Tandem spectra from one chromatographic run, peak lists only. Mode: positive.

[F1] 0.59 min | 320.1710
data = [(100.892, 6), (100.988, 23), (106.858, 7), (106.925, 6), (120.966, 5), (123.049, 8), (125.056, 15), (151.008, 5), (154.052, 11), (156.983, 5), (161.975, 20), (165.862, 12), (178.815, 6), (180.965, 6), (202.916, 28), (204.953, 6), (206.990, 5), (220.913, 24), (231.999, 7), (235.952, 100), (236.143, 11), (281.843, 10), (289.978, 6), (307.220, 6)]

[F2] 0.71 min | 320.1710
data = [(103.066, 5), (112.966, 43), (113.970, 19), (131.013, 5), (134.959, 25), (136.134, 19), (139.996, 57), (140.019, 29), (140.963, 25), (141.129, 5), (159.916, 12), (160.908, 38), (168.898, 41), (175.039, 15), (177.158, 5), (198.941, 7), (202.907, 100), (217.261, 6), (227.857, 51), (237.049, 5)]

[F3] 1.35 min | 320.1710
data = [(100.052, 33), (110.968, 18), (111.045, 39), (118.842, 4), (125.061, 100), (138.916, 7), (144.923, 6), (149.857, 11), (160.911, 25), (164.830, 8), (167.091, 10), (173.189, 4), (174.910, 16), (191.820, 5), (192.167, 4), (217.749, 8), (222.870, 11), (228.993, 6), (237.763, 4), (259.254, 5), (298.116, 4)]

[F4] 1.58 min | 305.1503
data = [(101.979, 20), (110.076, 20), (111.086, 15), (112.098, 16), (115.054, 11), (117.999, 15), (121.920, 40), (126.978, 30), (127.998, 33), (128.870, 25), (128.968, 69), (128.988, 63), (129.102, 24), (131.019, 9), (135.080, 34), (140.904, 22), (142.998, 31), (145.023, 100), (147.193, 14), (149.994, 18), (155.009, 14), (156.013, 35), (156.048, 12), (157.027, 14), (158.028, 42), (159.034, 12), (160.021, 14), (172.019, 20), (181.004, 19), (183.042, 32), (184.058, 22), (185.043, 11), (202.906, 48), (210.075, 33), (232.978, 20), (299.763, 15)]

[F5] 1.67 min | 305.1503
data = [(100.961, 34), (101.980, 77), (113.988, 34), (116.949, 39), (125.985, 89), (126.981, 76), (127.999, 45), (128.872, 26), (128.995, 71), (129.994, 38), (131.007, 33), (132.014, 34), (132.903, 23), (133.003, 52), (140.102, 38), (140.996, 28), (141.996, 20), (143.013, 28), (144.016, 23), (145.019, 82), (145.060, 28), (149.983, 28), (151.994, 18), (153.006, 27), (153.999, 85), (155.011, 46), (157.028, 100), (158.030, 20), (159.023, 82), (183.039, 40), (186.070, 68), (191.240, 20), (200.061, 53), (215.822, 34), (221.805, 36), (270.809, 20)]

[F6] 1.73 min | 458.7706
data = [(122.924, 100), (124.923, 18), (129.056, 2), (132.096, 4), (147.068, 2), (208.109, 3), (212.855, 13), (214.841, 3), (250.799, 7), (330.766, 3), (368.725, 4), (370.731, 3)]

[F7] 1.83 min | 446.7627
data = [(174.895, 15), (212.852, 100), (214.850, 23)]

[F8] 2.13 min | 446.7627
data = [(174.894, 11), (212.852, 100), (214.849, 21)]

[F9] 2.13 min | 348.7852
data = [(124.985, 4), (152.094, 3), (152.865, 4), (185.990, 4), (212.854, 100), (212.950, 5), (214.845, 23), (216.747, 4), (224.265, 4), (276.701, 3), (279.699, 4), (311.962, 4), (318.743, 4), (328.101, 4)]

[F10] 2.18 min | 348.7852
data = [(109.028, 4), (113.121, 4), (122.091, 5), (177.190, 5), (201.196, 4), (212.848, 100), (214.854, 17), (216.166, 14), (225.222, 4), (229.122, 5), (240.753, 5), (270.223, 6), (285.270, 5), (316.977, 5)]

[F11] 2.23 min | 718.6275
data = [(174.896, 5), (212.852, 100), (214.851, 18), (330.774, 56), (332.771, 17), (348.784, 4), (368.727, 4), (370.726, 3), (448.694, 8), (450.695, 4), (466.707, 3), (486.659, 3)]

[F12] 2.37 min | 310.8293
data = [(118.918, 100), (119.110, 9), (134.883, 23), (136.044, 23), (136.932, 11), (137.063, 19), (148.096, 8), (152.898, 8), (169.025, 10), (175.001, 9), (212.854, 24), (224.175, 8), (283.850, 9), (292.058, 9)]

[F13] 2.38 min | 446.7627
data = [(105.073, 4), (129.102, 2), (156.891, 2), (174.893, 19), (212.851, 100), (214.845, 19), (386.246, 3)]

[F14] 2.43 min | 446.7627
data = [(158.097, 3), (174.896, 16), (190.098, 3), (212.851, 100), (214.848, 29), (231.126, 7), (232.877, 4), (257.279, 3), (426.214, 2)]

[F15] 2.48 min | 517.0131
data = [(104.916, 3), (111.095, 12), (112.086, 22), (112.129, 3), (116.069, 8), (118.879, 2), (122.119, 4), (154.101, 22), (174.896, 100), (176.808, 2), (176.891, 9), (196.089, 3), (212.854, 2), (225.176, 2), (234.912, 3), (238.240, 5), (241.939, 2), (250.800, 6), (295.132, 6), (303.113, 3), (308.013, 2), (323.786, 5), (372.975, 3), (376.285, 3), (398.042, 2), (402.816, 5), (413.230, 5), (428.272, 3), (431.235, 4), (444.174, 13), (468.085, 2), (477.921, 2), (481.244, 2)]

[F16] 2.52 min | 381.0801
data = [(110.047, 5), (112.113, 100), (114.912, 5), (122.033, 5), (124.036, 40), (127.037, 15), (129.143, 37), (136.931, 69), (137.011, 6), (141.099, 20), (179.134, 21), (192.860, 40), (200.927, 18), (202.913, 23), (202.982, 6), (220.917, 53), (224.849, 5), (228.915, 11), (232.877, 23), (240.849, 14), (250.064, 5), (274.836, 6), (287.216, 5), (304.841, 32), (340.841, 5), (342.846, 14), (349.959, 5), (353.768, 12), (358.102, 5)]

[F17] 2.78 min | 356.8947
data = [(100.050, 64), (100.107, 10), (101.025, 38), (102.938, 18), (106.009, 8), (109.033, 19), (112.085, 37), (118.921, 33), (120.082, 38), (120.961, 7), (121.137, 7), (127.036, 30), (130.979, 13), (136.918, 33), (152.061, 18), (156.096, 45), (160.939, 11), (161.853, 7), (177.204, 7), (178.948, 98), (179.035, 7), (182.906, 100), (189.039, 8), (189.096, 6), (198.886, 22), (200.920, 53), (202.915, 58), (206.126, 7), (220.921, 84), (222.886, 10), (238.240, 7), (267.111, 7), (280.893, 36), (282.886, 12), (320.809, 21), (327.924, 9)]

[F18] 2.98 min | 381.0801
data = [(112.119, 4), (113.117, 10), (115.080, 6), (120.083, 8), (129.098, 28), (129.139, 10), (136.060, 12), (136.916, 15), (155.107, 16), (178.082, 8), (179.961, 3), (182.963, 18), (184.905, 5), (193.129, 21), (194.965, 8), (202.905, 32), (204.060, 4), (207.783, 5), (214.854, 21), (214.939, 4), (215.104, 4), (220.916, 100), (221.083, 9), (228.178, 3), (232.858, 17), (235.026, 4), (242.856, 7), (243.964, 3), (258.862, 17), (282.882, 17), (294.858, 15), (294.889, 10), (295.028, 3), (300.879, 11), (330.893, 4)]

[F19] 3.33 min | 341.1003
data = [(101.068, 18), (120.075, 12), (121.039, 7), (124.076, 5), (133.973, 2), (136.943, 6), (140.961, 6), (144.939, 11), (159.899, 9), (162.896, 6), (182.909, 6), (183.156, 3), (184.907, 8), (201.799, 3), (202.908, 100), (213.857, 11), (220.918, 9), (221.757, 2), (222.871, 4), (222.918, 5), (272.732, 2), (286.783, 9), (289.783, 2), (318.830, 5)]

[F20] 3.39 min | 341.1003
data = [(105.072, 15), (112.107, 5), (116.999, 21), (137.039, 6), (140.955, 26), (145.046, 5), (158.106, 9), (161.886, 8), (162.910, 27), (174.887, 6), (183.904, 46), (184.910, 8), (194.929, 28), (195.008, 4), (195.781, 6), (202.914, 75), (203.211, 6), (204.902, 12), (217.219, 6), (220.921, 100), (223.849, 19), (223.900, 10), (232.865, 23), (240.889, 28), (263.820, 23), (264.023, 5), (270.310, 6)]

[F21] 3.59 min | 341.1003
data = [(105.127, 5), (115.103, 6), (129.105, 18), (136.929, 29), (136.963, 9), (141.852, 5), (152.902, 6), (164.949, 20), (166.852, 24), (182.131, 7), (184.005, 34), (191.834, 5), (192.931, 14), (200.923, 66), (202.906, 100), (203.915, 7), (212.971, 5), (220.914, 80), (222.914, 32), (225.103, 20), (225.893, 8), (238.856, 9), (242.880, 30), (251.894, 6), (252.842, 6), (259.074, 7), (262.866, 42), (283.818, 15)]

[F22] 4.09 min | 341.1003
data = [(118.085, 4), (119.076, 31), (124.072, 12), (128.871, 4), (134.887, 19), (158.898, 38), (160.915, 29), (169.039, 5), (173.034, 11), (183.826, 4), (188.938, 12), (201.923, 4), (202.910, 100), (203.979, 11), (208.815, 17), (208.864, 7), (220.914, 41), (222.903, 11), (222.941, 5), (236.859, 17), (240.866, 11), (247.241, 9), (249.949, 5), (263.048, 4), (268.799, 4), (275.976, 4), (303.976, 5), (304.680, 4), (315.084, 6), (315.119, 4), (330.292, 4)]

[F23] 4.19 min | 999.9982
data = [(125.133, 7), (221.032, 6), (236.778, 6), (269.699, 6), (278.761, 7), (285.356, 7), (286.702, 8), (288.965, 7), (328.972, 11), (331.402, 10), (376.279, 7), (380.835, 54), (403.468, 7), (472.470, 6), (485.432, 5), (488.073, 9), (539.543, 6), (584.787, 7), (617.742, 11), (629.853, 10), (638.318, 6), (662.694, 9), (672.131, 5), (678.438, 6), (694.287, 11), (744.693, 6), (756.906, 100), (757.259, 8), (758.547, 49), (794.358, 6), (817.925, 6), (820.373, 30), (841.562, 10), (852.866, 7), (894.806, 7), (963.073, 6)]

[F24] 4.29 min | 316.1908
data = [(105.059, 15), (107.051, 50), (108.056, 12), (116.124, 10), (117.919, 13), (117.951, 5), (118.923, 40), (119.051, 72), (120.052, 21), (120.952, 13), (134.891, 14), (136.932, 77), (137.838, 5), (140.062, 7), (140.951, 8), (151.077, 37), (152.898, 9), (154.899, 17), (165.043, 14), (165.087, 5), (167.051, 20), (182.912, 32), (183.905, 11), (184.906, 7), (184.944, 7), (190.847, 32), (193.998, 5), (194.886, 6), (198.887, 100), (200.919, 14), (202.929, 31), (214.859, 25), (216.858, 7), (217.115, 36), (259.093, 8), (272.120, 7)]

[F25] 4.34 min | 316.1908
data = [(100.001, 7), (103.124, 3), (105.980, 3), (107.051, 100), (118.919, 9), (119.051, 35), (120.953, 25), (121.105, 3), (134.892, 7), (135.886, 8), (136.050, 5), (136.933, 45), (137.055, 9), (150.920, 5), (151.072, 18), (152.906, 34), (154.904, 13), (158.891, 10), (163.914, 3), (178.873, 21), (182.907, 34), (190.844, 15), (198.886, 60), (198.949, 4), (200.892, 7), (202.911, 12), (204.816, 27), (205.002, 3), (214.865, 14), (214.929, 4), (215.867, 32), (216.899, 17), (220.922, 3), (222.875, 11), (232.874, 6), (234.140, 3)]

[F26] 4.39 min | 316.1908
data = [(103.948, 12), (105.063, 36), (107.049, 100), (108.052, 10), (109.145, 7), (115.058, 30), (118.919, 95), (119.045, 18), (121.067, 28), (121.955, 19), (126.919, 11), (128.873, 17), (136.930, 80), (138.178, 7), (138.888, 43), (140.910, 12), (151.078, 29), (152.074, 5), (154.897, 8), (160.920, 5), (180.918, 6), (182.896, 17), (183.181, 4), (183.911, 7), (184.898, 7), (191.012, 4), (194.800, 5), (198.890, 26), (202.877, 8), (209.844, 19), (214.864, 7), (216.873, 5), (218.852, 5), (232.864, 6), (254.840, 34), (258.869, 5)]

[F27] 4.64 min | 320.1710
data = [(104.936, 24), (104.970, 5), (105.064, 2), (118.912, 2), (134.881, 11), (136.929, 10), (140.955, 3), (141.900, 3), (159.901, 3), (168.903, 10), (169.898, 12), (170.836, 2), (182.904, 5), (183.904, 4), (184.900, 20), (185.061, 19), (197.848, 10), (200.916, 8), (201.877, 4), (201.911, 3), (202.908, 100), (202.984, 3), (210.903, 3), (218.907, 3), (220.912, 20), (221.082, 2), (237.794, 2), (262.870, 14), (278.874, 4), (282.880, 5), (313.096, 3)]

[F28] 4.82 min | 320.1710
data = [(100.045, 19), (118.921, 5), (120.954, 20), (121.024, 4), (122.914, 12), (125.053, 4), (129.896, 2), (130.864, 3), (136.929, 3), (141.893, 7), (148.903, 16), (155.038, 15), (159.065, 3), (159.897, 18), (164.795, 3), (166.080, 11), (171.999, 3), (182.907, 3), (183.827, 7), (188.919, 6), (198.887, 7), (200.916, 14), (202.908, 100), (212.855, 18), (214.855, 12), (215.857, 19), (219.792, 2), (220.918, 38), (221.872, 8), (222.846, 12), (240.881, 3), (243.205, 2), (278.333, 3), (287.216, 4), (287.721, 3)]

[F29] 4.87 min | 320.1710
data = [(100.897, 4), (103.949, 10), (128.944, 12), (131.897, 4), (136.928, 43), (137.998, 4), (153.998, 5), (159.894, 13), (161.810, 5), (168.898, 7), (184.902, 49), (186.904, 17), (200.920, 23), (202.907, 100), (204.918, 9), (209.930, 4), (233.921, 3), (245.918, 3), (256.828, 15), (284.019, 4), (295.788, 3), (296.157, 43), (296.788, 21), (316.814, 3)]

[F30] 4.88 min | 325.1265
data = [(100.095, 4), (106.949, 5), (138.126, 10), (140.956, 11), (140.987, 8), (148.906, 11), (148.971, 6), (152.898, 24), (153.012, 6), (184.894, 22), (187.872, 18), (189.102, 12), (202.909, 100), (203.015, 6), (203.995, 3), (204.879, 4), (204.918, 3), (215.787, 5), (215.862, 32), (220.920, 60), (221.041, 4), (222.909, 6), (232.873, 16), (236.085, 12), (238.856, 8), (270.341, 4), (283.154, 3)]

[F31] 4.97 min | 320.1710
data = [(125.078, 3), (134.897, 6), (138.087, 6), (152.950, 4), (159.900, 18), (160.901, 7), (160.966, 2), (165.913, 7), (172.052, 3), (182.920, 7), (183.903, 18), (184.906, 9), (184.960, 2), (186.935, 11), (198.886, 6), (201.931, 6), (202.907, 100), (213.104, 3), (220.915, 30), (221.743, 7), (222.091, 4), (237.075, 2), (238.871, 6), (240.196, 2), (253.215, 2), (256.821, 7), (267.814, 6)]

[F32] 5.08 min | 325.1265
data = [(109.858, 5), (116.986, 10), (150.102, 7), (161.897, 8), (184.899, 35), (184.951, 7), (187.037, 4), (198.835, 12), (199.135, 3), (202.909, 100), (215.866, 32), (220.924, 5), (226.842, 4), (231.250, 4), (238.851, 6), (265.709, 4), (265.934, 4), (281.098, 4), (291.736, 5), (297.983, 4), (306.065, 3), (315.369, 4), (322.731, 4)]

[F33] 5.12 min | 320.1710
data = [(118.917, 8), (119.110, 4), (121.952, 8), (122.934, 5), (136.928, 34), (140.946, 8), (141.981, 3), (144.064, 11), (145.966, 7), (151.903, 3), (152.034, 3), (159.892, 17), (164.920, 5), (179.158, 6), (184.906, 9), (184.938, 5), (185.795, 4), (186.914, 19), (190.927, 12), (195.878, 4), (200.922, 17), (200.973, 2), (202.084, 8), (202.910, 100), (203.088, 3), (203.246, 4), (204.085, 5), (204.920, 4), (209.856, 4), (220.917, 11), (224.885, 2), (227.866, 7), (283.060, 3), (308.363, 2)]

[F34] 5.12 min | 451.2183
data = [(120.082, 100), (124.142, 4), (136.919, 3), (140.921, 15), (143.116, 48), (144.118, 64), (155.044, 3), (177.070, 25), (195.869, 8), (216.788, 8), (216.906, 38), (219.995, 4), (223.156, 15), (239.855, 11), (265.726, 3), (273.829, 13), (277.836, 16), (287.793, 18), (288.800, 11), (288.849, 4), (291.892, 7), (296.866, 6), (314.881, 3), (318.292, 6), (320.854, 21), (332.817, 8), (334.812, 17), (338.845, 5), (349.696, 3), (349.845, 5), (359.878, 4), (379.272, 8), (400.335, 7), (417.912, 3)]

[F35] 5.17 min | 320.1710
data = [(102.948, 11), (113.927, 4), (118.916, 41), (122.906, 23), (125.058, 26), (125.120, 3), (139.965, 12), (140.948, 12), (141.007, 3), (142.966, 6), (156.108, 3), (160.932, 5), (171.065, 8), (183.091, 12), (184.904, 42), (184.977, 5), (185.022, 3), (200.932, 20), (202.907, 100), (210.879, 3), (215.861, 3), (220.918, 25), (224.887, 3), (285.213, 3)]

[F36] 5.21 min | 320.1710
data = [(100.053, 8), (100.075, 20), (109.983, 7), (122.154, 4), (125.060, 6), (134.897, 7), (136.931, 47), (140.924, 19), (147.903, 27), (156.887, 9), (159.900, 20), (161.905, 10), (182.902, 22), (184.901, 37), (189.916, 8), (189.969, 22), (190.846, 4), (192.029, 11), (192.877, 9), (194.869, 4), (197.845, 10), (198.247, 4), (202.907, 100), (204.909, 10), (212.873, 5), (215.111, 3), (220.911, 19), (220.970, 3), (231.854, 8), (243.863, 8), (258.147, 4), (287.867, 5), (293.273, 3), (310.820, 4)]

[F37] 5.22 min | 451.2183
data = [(108.955, 11), (109.060, 5), (110.073, 13), (118.008, 7), (118.956, 5), (120.080, 100), (121.082, 27), (138.018, 5), (144.924, 5), (206.149, 6), (211.128, 16), (211.195, 4), (214.862, 7), (216.902, 61), (217.076, 5), (229.137, 5), (232.869, 67), (260.183, 6), (276.837, 18), (276.901, 6), (280.897, 4), (286.784, 22), (289.993, 5), (297.236, 6), (297.256, 6), (297.363, 6), (319.834, 5), (319.926, 6), (322.804, 8), (332.820, 25), (333.211, 7), (334.001, 8), (334.828, 5), (349.811, 19), (437.482, 6), (441.162, 4)]

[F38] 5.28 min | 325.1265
data = [(110.983, 12), (118.916, 18), (118.956, 3), (140.954, 17), (147.900, 10), (152.904, 23), (174.051, 22), (177.143, 3), (186.917, 13), (187.924, 3), (188.902, 5), (202.902, 100), (203.776, 3), (204.084, 3), (214.851, 13), (220.917, 56), (221.024, 2), (221.050, 8), (224.852, 5), (231.852, 7), (267.148, 3), (273.114, 5), (310.700, 2)]

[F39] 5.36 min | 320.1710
data = [(104.110, 15), (104.926, 24), (112.966, 33), (115.124, 4), (118.917, 8), (120.965, 5), (122.950, 19), (122.990, 5), (129.912, 16), (144.901, 4), (152.898, 19), (164.106, 12), (168.072, 12), (179.091, 4), (182.030, 7), (184.896, 87), (188.855, 4), (190.845, 38), (198.889, 100), (202.907, 89), (212.758, 4), (214.856, 18), (220.915, 21), (228.261, 5), (234.114, 4), (261.980, 5), (264.852, 4), (274.783, 4), (276.911, 4)]

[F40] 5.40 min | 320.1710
data = [(100.047, 21), (101.047, 19), (110.957, 100), (111.081, 5), (112.953, 11), (112.973, 9), (131.155, 4), (132.058, 6), (132.124, 4), (132.893, 30), (136.923, 8), (145.008, 7), (154.083, 10), (157.097, 29), (159.897, 15), (160.914, 6), (164.874, 8), (169.092, 6), (170.106, 9), (178.947, 12), (180.953, 28), (181.079, 5), (182.867, 8), (183.907, 4), (187.822, 17), (189.922, 6), (200.218, 4), (200.932, 8), (202.839, 11), (202.908, 94), (202.975, 6), (220.908, 21), (256.820, 15), (259.116, 6), (290.018, 8), (316.874, 7)]

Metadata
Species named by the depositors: Homo sapiens
Instrument: 6530 QTOF
Title: sildenafil human invitro metabolites as time
